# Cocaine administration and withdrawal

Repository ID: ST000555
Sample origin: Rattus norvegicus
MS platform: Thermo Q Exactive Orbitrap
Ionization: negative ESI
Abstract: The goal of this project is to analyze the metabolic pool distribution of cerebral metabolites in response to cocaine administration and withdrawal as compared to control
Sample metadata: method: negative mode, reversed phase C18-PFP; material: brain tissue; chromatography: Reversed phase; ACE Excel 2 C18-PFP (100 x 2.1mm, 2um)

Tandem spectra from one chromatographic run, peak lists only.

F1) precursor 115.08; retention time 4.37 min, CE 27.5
|m/z|intensità|
|---:|---:|
|114.97|100|
|96.89|1|
|70.98|8|
|59.03|1|

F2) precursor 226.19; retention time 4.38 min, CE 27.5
|m/z|intensità|
|---:|---:|
|207.16|2|
|185.15|9|
|184.05|100|
|182.12|8|
|180.99|4|
|167.10|4|
|152.95|3|
|83.06|2|

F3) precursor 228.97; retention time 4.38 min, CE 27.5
|m/z|intensità|
|---:|---:|
|229.25|2|
|188.90|28|
|184.86|33|
|183.98|8|
|167.03|3|
|154.95|6|
|111.00|100|

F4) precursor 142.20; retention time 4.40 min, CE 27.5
|m/z|intensità|
|---:|---:|
|142.24|100|
|133.11|2|
|126.98|1|
|124.90|1|
|122.98|2|
|114.07|1|
|113.00|1|
|110.96|1|
|102.98|1|
|101.91|1|
|101.02|2|
|99.06|1|
|98.07|1|
|96.95|2|
|86.07|1|
|80.98|1|
|70.96|2|
|57.93|1|

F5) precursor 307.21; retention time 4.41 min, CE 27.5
|m/z|intensità|
|---:|---:|
|289.14|6|
|279.00|9|
|263.03|4|
|262.20|15|
|261.17|87|
|260.26|20|
|259.14|100|
|257.24|5|
|245.20|3|
|233.18|3|
|231.13|2|

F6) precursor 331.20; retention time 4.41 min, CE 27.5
|m/z|intensità|
|---:|---:|
|314.26|6|
|313.28|35|
|288.22|12|
|287.19|100|
|270.20|10|
|269.20|54|
|253.04|3|
|244.28|6|
|243.18|23|
|188.93|3|
|163.04|2|
|161.94|30|

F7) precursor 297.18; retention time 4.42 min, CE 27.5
|m/z|intensità|
|---:|---:|
|281.14|3|
|280.17|6|
|279.09|58|
|253.22|3|
|236.23|14|
|235.22|100|
|210.03|2|

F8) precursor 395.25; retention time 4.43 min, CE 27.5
|m/z|intensità|
|---:|---:|
|394.97|11|
|386.38|19|
|378.96|4|
|378.02|6|
|377.17|37|
|376.38|11|
|362.28|5|
|352.23|11|
|351.13|100|
|350.37|18|
|349.55|11|
|348.01|6|
|335.54|5|
|333.16|14|
|317.18|5|
|316.37|5|
|275.12|5|
|272.87|13|
|249.03|7|
|245.26|15|
|197.09|9|
|187.05|5|

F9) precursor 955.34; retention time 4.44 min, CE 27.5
|m/z|intensità|
|---:|---:|
|940.52|2|
|939.15|3|
|937.74|100|
|937.12|6|
|934.74|4|
|933.86|10|
|931.62|16|
|928.93|14|
|925.82|4|
|925.00|4|
|923.18|3|
|881.55|2|

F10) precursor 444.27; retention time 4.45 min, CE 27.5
|m/z|intensità|
|---:|---:|
|427.20|14|
|426.18|51|
|401.31|20|
|400.27|100|
|383.40|4|
|382.24|8|
|316.23|2|
|315.21|18|
|314.22|35|
|271.25|3|
|225.01|15|
|194.10|4|
|181.01|10|
|146.01|9|
|127.98|4|

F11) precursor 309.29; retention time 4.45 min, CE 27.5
|m/z|intensità|
|---:|---:|
|292.27|8|
|291.21|58|
|265.26|3|
|248.30|15|
|247.21|100|

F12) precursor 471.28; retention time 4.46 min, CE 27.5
|m/z|intensità|
|---:|---:|
|462.81|19|
|461.70|24|
|454.15|41|
|453.25|100|
|452.05|39|
|451.18|21|
|445.92|43|
|439.01|17|
|428.26|20|
|427.18|58|
|426.43|23|
|410.21|30|
|408.95|22|
|408.19|12|
|393.40|16|
|356.82|22|
|349.24|14|
|341.33|19|
|333.40|21|
|224.34|20|
|205.08|13|
|154.12|30|

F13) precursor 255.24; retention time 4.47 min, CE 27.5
|m/z|intensità|
|---:|---:|
|255.27|13|
|238.14|7|
|237.17|12|
|235.91|6|
|221.82|3|
|213.14|3|
|212.24|34|
|211.11|100|
|210.36|14|
|191.87|2|

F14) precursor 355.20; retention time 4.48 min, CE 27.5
|m/z|intensità|
|---:|---:|
|312.21|5|
|311.09|100|
|237.07|3|
|193.11|8|
|162.01|14|

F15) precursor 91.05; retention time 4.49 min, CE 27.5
|m/z|intensità|
|---:|---:|
|90.84|100|
|89.02|3|
|70.97|7|
|58.90|3|

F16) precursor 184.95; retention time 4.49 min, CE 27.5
|m/z|intensità|
|---:|---:|
|185.22|64|
|167.07|98|
|166.44|14|
|157.21|8|
|154.94|10|
|152.94|8|
|142.01|4|
|141.05|100|
|140.09|15|
|139.12|7|
|126.99|7|
|123.11|7|
|115.03|23|
|113.09|4|
|103.01|6|
|97.02|16|
|92.02|7|
|90.18|4|
|89.05|24|
|86.93|9|
|71.09|5|
|68.85|5|

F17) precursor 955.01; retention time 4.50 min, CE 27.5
|m/z|intensità|
|---:|---:|
|940.27|5|
|938.77|3|
|937.50|100|
|936.55|3|
|933.75|12|
|931.77|8|
|931.05|6|
|928.94|21|
|928.18|5|
|922.62|2|

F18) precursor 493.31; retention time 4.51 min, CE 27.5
|m/z|intensità|
|---:|---:|
|492.98|3|
|476.32|22|
|475.29|100|
|474.17|3|
|458.30|3|
|457.42|8|
|449.28|5|
|431.20|2|
|374.34|15|
|373.33|50|

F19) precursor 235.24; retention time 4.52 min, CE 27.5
|m/z|intensità|
|---:|---:|
|220.20|25|
|218.15|2|
|217.07|4|
|215.86|3|
|206.15|3|
|205.25|3|
|195.00|2|
|193.20|3|
|192.19|5|
|190.83|21|
|189.93|8|
|178.05|7|
|172.06|4|
|165.93|2|
|162.24|2|
|135.24|3|
|115.87|3|
|80.88|2|
|79.81|5|
|78.93|100|

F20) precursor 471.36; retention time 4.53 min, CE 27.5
|m/z|intensità|
|---:|---:|
|455.30|3|
|454.34|31|
|453.28|100|
|452.40|16|
|444.50|3|
|440.01|6|
|438.10|3|
|428.27|10|
|427.30|7|
|426.53|11|
|412.91|4|
|409.19|9|
|398.33|5|
|396.40|15|
|384.45|5|
|366.46|2|
|353.25|6|
|343.25|3|
|334.10|2|
|301.78|6|
|248.46|3|
|247.29|2|

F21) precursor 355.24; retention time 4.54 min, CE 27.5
|m/z|intensità|
|---:|---:|
|338.17|15|
|337.13|90|
|312.30|26|
|311.23|100|
|310.26|19|
|309.18|61|
|308.52|21|
|307.29|84|
|306.15|11|
|305.23|9|
|297.05|19|
|293.08|8|
|283.19|24|
|281.26|31|
|277.23|13|
|269.15|10|
|231.22|10|
|228.98|14|
|213.07|8|
|202.86|10|
|189.12|15|
|163.23|8|

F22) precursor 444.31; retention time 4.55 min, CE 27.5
|m/z|intensità|
|---:|---:|
|427.34|32|
|426.23|86|
|425.26|9|
|422.00|3|
|401.20|28|
|400.26|100|
|399.19|7|
|383.17|8|
|382.30|9|
|339.27|6|
|338.21|6|
|320.26|5|
|316.13|5|
|315.32|33|
|314.26|30|
|313.57|6|
|271.22|27|
|225.97|4|
|225.08|15|
|181.00|5|
|146.02|58|
|128.00|33|

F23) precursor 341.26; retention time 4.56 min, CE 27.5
|m/z|intensità|
|---:|---:|
|323.40|5|
|298.27|15|
|297.04|17|
|267.19|3|
|241.20|3|
|223.10|100|

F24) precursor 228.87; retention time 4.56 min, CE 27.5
|m/z|intensità|
|---:|---:|
|229.25|7|
|228.53|3|
|211.12|100|
|210.07|8|
|208.93|3|
|200.07|4|
|196.86|5|
|188.86|88|
|187.12|7|
|185.36|3|
|184.67|80|
|183.07|43|
|169.15|14|
|167.14|13|
|157.03|6|
|141.09|2|
|86.91|6|

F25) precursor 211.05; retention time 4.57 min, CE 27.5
|m/z|intensità|
|---:|---:|
|167.05|60|
|153.92|100|

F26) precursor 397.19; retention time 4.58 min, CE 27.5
|m/z|intensità|
|---:|---:|
|397.06|13|
|380.14|28|
|379.17|73|
|378.24|10|
|377.13|21|
|375.86|21|
|374.67|15|
|364.10|13|
|359.63|19|
|353.92|25|
|353.14|100|
|351.99|60|
|351.14|16|
|335.06|17|
|327.86|13|
|321.16|21|
|317.30|10|
|293.38|11|
|287.32|12|
|268.95|23|
|203.16|11|
|127.98|9|

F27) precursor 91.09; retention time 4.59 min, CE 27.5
|m/z|intensità|
|---:|---:|
|90.91|100|
|88.92|2|
|70.94|4|
|58.97|5|

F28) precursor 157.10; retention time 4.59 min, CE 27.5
|m/z|intensità|
|---:|---:|
|157.03|100|
|138.86|3|
|113.06|2|

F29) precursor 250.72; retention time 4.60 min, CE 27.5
|m/z|intensità|
|---:|---:|
|242.12|8|
|236.13|12|
|235.09|31|
|233.09|43|
|220.20|7|
|219.08|23|
|218.13|8|
|209.99|9|
|208.01|8|
|207.05|71|
|206.38|98|
|205.10|24|
|196.95|13|
|192.85|8|
|189.05|33|
|180.10|14|
|179.19|25|
|178.20|12|
|174.25|9|
|142.98|100|
|136.89|7|
|124.85|6|

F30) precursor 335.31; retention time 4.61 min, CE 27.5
|m/z|intensità|
|---:|---:|
|318.05|4|
|317.23|33|
|316.28|12|
|305.15|2|
|299.17|3|
|295.99|4|
|294.94|100|
|292.15|7|
|291.24|7|
|290.08|5|
|275.26|35|
|273.17|16|
|272.42|10|
|262.79|5|
|257.19|10|
|240.45|5|
|215.15|5|
|187.06|12|
|100.96|5|

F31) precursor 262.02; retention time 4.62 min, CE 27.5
|m/z|intensità|
|---:|---:|
|206.83|5|
|204.97|4|
|182.01|7|
|180.93|100|
|136.98|4|
|81.02|2|
|80.01|21|

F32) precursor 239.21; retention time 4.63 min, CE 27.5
|m/z|intensità|
|---:|---:|
|223.14|3|
|222.19|7|
|221.12|100|
|195.06|8|
|177.02|3|
|155.19|3|
|137.17|3|
|129.02|74|
|110.91|3|
|83.00|3|

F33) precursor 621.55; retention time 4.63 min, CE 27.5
|m/z|intensità|
|---:|---:|
|604.38|18|
|603.42|48|
|577.38|4|
|560.40|22|
|559.44|72|
|536.44|29|
|535.33|100|
|487.40|2|

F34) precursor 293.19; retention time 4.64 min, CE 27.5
|m/z|intensità|
|---:|---:|
|236.23|100|
|221.15|21|

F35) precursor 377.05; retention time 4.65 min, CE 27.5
|m/z|intensità|
|---:|---:|
|358.92|8|
|315.03|100|
|293.20|4|

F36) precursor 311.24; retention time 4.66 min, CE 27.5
|m/z|intensità|
|---:|---:|
|294.23|6|
|293.23|41|
|250.34|11|
|249.28|100|

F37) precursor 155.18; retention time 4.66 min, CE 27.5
|m/z|intensità|
|---:|---:|
|155.28|100|
|146.15|1|
|140.95|1|
|136.95|3|
|136.00|1|
|127.88|1|
|127.04|6|
|125.93|1|
|122.96|1|
|120.03|1|
|115.08|1|
|112.99|2|
|111.04|2|
|101.02|1|
|98.93|1|
|96.99|1|
|71.06|1|

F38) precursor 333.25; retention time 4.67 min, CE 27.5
|m/z|intensità|
|---:|---:|
|315.28|5|
|314.23|2|
|288.19|18|
|287.22|100|
|286.28|14|
|285.12|57|
|283.19|5|
|259.19|4|
|231.14|2|
|217.24|4|
|205.12|8|
|203.16|4|

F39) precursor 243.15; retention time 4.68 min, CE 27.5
|m/z|intensità|
|---:|---:|
|169.03|24|
|124.99|100|

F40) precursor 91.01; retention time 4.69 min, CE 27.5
|m/z|intensità|
|---:|---:|
|90.90|100|
|89.04|2|
|71.01|6|
|59.05|3|

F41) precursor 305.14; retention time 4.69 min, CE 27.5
|m/z|intensità|
|---:|---:|
|305.12|2|
|278.13|20|
|277.08|100|
|263.18|4|
|261.13|4|
|251.08|4|
|250.06|4|
|249.09|3|

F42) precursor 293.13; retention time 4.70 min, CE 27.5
|m/z|intensità|
|---:|---:|
|249.14|32|
|236.06|100|
|221.11|40|
|193.13|36|

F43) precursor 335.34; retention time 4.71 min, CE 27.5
|m/z|intensità|
|---:|---:|
|318.23|13|
|317.19|70|
|299.21|4|
|294.92|8|
|292.35|4|
|291.27|20|
|274.34|23|
|273.21|100|
|271.17|4|

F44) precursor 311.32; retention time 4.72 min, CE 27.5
|m/z|intensità|
|---:|---:|
|294.23|11|
|293.23|52|
|292.43|3|
|268.20|2|
|267.24|3|
|250.22|20|
|249.19|100|

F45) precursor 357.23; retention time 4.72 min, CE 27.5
|m/z|intensità|
|---:|---:|
|339.17|15|
|315.35|4|
|314.16|100|
|313.28|19|
|297.15|3|

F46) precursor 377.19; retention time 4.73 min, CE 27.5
|m/z|intensità|
|---:|---:|
|333.13|2|
|315.14|3|
|298.29|17|
|297.30|100|

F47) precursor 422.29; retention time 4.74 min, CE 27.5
|m/z|intensità|
|---:|---:|
|406.17|5|
|405.21|4|
|404.39|3|
|403.27|4|
|394.36|2|
|390.20|5|
|380.45|2|
|379.11|2|
|378.24|6|
|377.24|6|
|317.17|14|
|316.17|100|
|314.28|3|
|257.12|8|
|256.06|48|
|233.09|3|
|232.01|26|
|230.95|4|
|204.14|2|
|203.00|23|
|150.89|7|
|124.01|30|

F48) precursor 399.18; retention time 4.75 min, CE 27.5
|m/z|intensità|
|---:|---:|
|399.25|15|
|395.04|15|
|385.84|15|
|381.10|39|
|380.30|37|
|372.02|10|
|368.60|11|
|366.81|40|
|366.08|13|
|356.14|15|
|355.29|62|
|354.47|59|
|353.23|15|
|351.95|24|
|345.25|8|
|336.01|12|
|331.30|12|
|307.17|10|
|294.91|100|
|292.94|18|
|272.22|14|
|260.25|9|

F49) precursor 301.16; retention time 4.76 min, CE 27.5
|m/z|intensità|
|---:|---:|
|227.02|100|

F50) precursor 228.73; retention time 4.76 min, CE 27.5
|m/z|intensità|
|---:|---:|
|229.02|2|
|213.17|3|
|212.19|3|
|211.23|8|
|210.61|9|
|201.09|4|
|198.09|3|
|197.01|2|
|189.99|3|
|188.97|100|
|184.91|46|
|183.92|8|
|169.21|3|
|166.92|6|
|157.22|2|
|152.05|3|
|138.21|2|
|101.07|2|

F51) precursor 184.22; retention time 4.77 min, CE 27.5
|m/z|intensità|
|---:|---:|
|184.32|18|
|168.13|9|
|167.17|20|
|166.05|23|
|165.04|100|
|155.15|10|
|154.42|6|
|152.94|38|
|151.97|8|
|140.96|67|
|140.00|39|
|139.02|80|
|125.15|10|
|121.06|6|
|114.97|11|
|112.94|12|
|108.86|8|
|97.01|6|
|93.13|7|
|88.95|56|
|72.89|9|
|68.87|14|

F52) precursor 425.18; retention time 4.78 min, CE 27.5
|m/z|intensità|
|---:|---:|
|382.19|27|
|381.14|100|

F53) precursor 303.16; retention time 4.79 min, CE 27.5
|m/z|intensità|
|---:|---:|
|259.04|14|
|231.08|100|

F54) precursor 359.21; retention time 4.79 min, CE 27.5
|m/z|intensità|
|---:|---:|
|342.20|10|
|341.19|46|
|323.29|5|
|316.23|11|
|315.27|73|
|314.30|3|
|298.24|22|
|297.25|100|
|281.19|5|
|280.57|2|
|272.20|2|
|271.25|11|
|217.03|5|
|203.20|6|
|189.08|3|

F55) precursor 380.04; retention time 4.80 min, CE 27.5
|m/z|intensità|
|---:|---:|
|347.98|100|

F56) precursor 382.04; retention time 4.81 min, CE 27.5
|m/z|intensità|
|---:|---:|
|350.00|100|
|349.17|42|
|348.09|3|
|337.19|3|

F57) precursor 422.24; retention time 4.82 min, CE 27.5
|m/z|intensità|
|---:|---:|
|406.33|2|
|317.10|13|
|316.06|100|
|314.27|2|
|257.10|3|
|256.03|23|
|232.01|12|
|231.17|2|
|203.04|6|
|151.01|4|
|123.97|23|

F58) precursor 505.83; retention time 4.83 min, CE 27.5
|m/z|intensità|
|---:|---:|
|488.39|30|
|487.30|78|
|486.55|6|
|484.13|3|
|473.13|5|
|469.36|6|
|462.13|9|
|461.25|17|
|460.07|5|
|447.19|4|
|446.25|3|
|444.24|100|
|443.12|9|
|435.35|3|
|430.66|4|
|422.36|5|
|401.01|53|
|353.22|4|
|343.29|31|
|325.34|15|
|307.31|3|
|254.21|3|

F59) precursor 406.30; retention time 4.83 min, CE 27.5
|m/z|intensità|
|---:|---:|
|388.22|2|
|363.30|14|
|362.29|100|
|361.24|3|
|333.17|3|
|332.11|28|
|306.22|4|
|289.17|8|
|288.13|41|
|225.15|2|

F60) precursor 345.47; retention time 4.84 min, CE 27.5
|m/z|intensità|
|---:|---:|
|327.40|3|
|326.44|18|
|325.45|32|
|324.49|14|
|313.25|3|
|283.46|8|
|282.46|55|
|281.41|100|
|280.40|46|
|271.23|5|
